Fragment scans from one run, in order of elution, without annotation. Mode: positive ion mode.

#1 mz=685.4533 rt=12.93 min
MZ: [123.042,137.055,158.965,195.098,200.951,216.921,218.917,226.951,253.103,352.897]
abundance: [18,19,13,33,21,35,15,100,12,12]

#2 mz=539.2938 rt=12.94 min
MZ: [90.975,123.040,132.986,158.967,200.951,209.080,256.262,295.154,311.293,537.253]
abundance: [11,11,9,11,100,12,14,12,10,23]

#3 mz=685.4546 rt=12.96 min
MZ: [123.040,158.962,181.082,200.950,209.078,216.920,218.921,226.951,265.104,383.176]
abundance: [46,45,26,26,27,21,22,100,20,20]

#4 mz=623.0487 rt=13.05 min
MZ: [158.964,200.950,216.923,226.950,323.144,336.929,455.990,477.988,540.005,558.028]
abundance: [29,27,44,99,15,16,18,35,100,19]

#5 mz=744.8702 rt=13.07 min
MZ: [83.060,200.954,226.953,336.927,362.929,404.913,472.899,540.886,608.876,741.367]
abundance: [61,39,27,100,15,54,59,31,15,11]

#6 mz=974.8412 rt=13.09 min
MZ: [200.951,226.951,294.940,362.927,363.931,430.911,498.896,566.893,634.861,702.865]
abundance: [23,75,10,61,16,100,68,46,10,23]

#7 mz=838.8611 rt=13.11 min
MZ: [90.977,158.965,226.952,294.939,362.928,430.914,431.915,498.902,566.884,634.876]
abundance: [11,10,100,17,83,95,10,19,13,7]

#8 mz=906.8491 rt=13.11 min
MZ: [90.976,158.963,226.951,294.941,362.926,430.912,498.899,566.889,634.871,702.877]
abundance: [6,15,100,11,51,94,42,22,10,10]

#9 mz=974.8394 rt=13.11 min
MZ: [158.964,216.921,226.952,362.928,430.914,498.901,566.889,634.875,702.866,708.825]
abundance: [13,5,46,35,100,35,31,16,18,6]

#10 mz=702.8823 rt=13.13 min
MZ: [90.976,158.964,226.951,227.955,294.941,362.927,430.915]
abundance: [6,14,100,3,5,17,8]

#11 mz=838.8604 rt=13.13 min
MZ: [158.964,226.951,294.940,336.925,362.926,363.929,430.914,498.905,566.885,634.875]
abundance: [11,100,18,3,92,4,86,17,12,3]

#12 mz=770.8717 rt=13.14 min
MZ: [90.977,158.965,226.951,227.954,294.938,362.926,363.930,430.914,498.900,566.887]
abundance: [6,8,100,4,16,42,3,30,3,3]

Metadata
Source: Homo sapiens
Mass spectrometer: maXis
Preparation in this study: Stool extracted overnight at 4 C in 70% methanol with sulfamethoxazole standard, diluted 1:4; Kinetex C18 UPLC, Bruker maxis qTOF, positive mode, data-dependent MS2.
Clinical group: Crohn's disease
Material: feces
Data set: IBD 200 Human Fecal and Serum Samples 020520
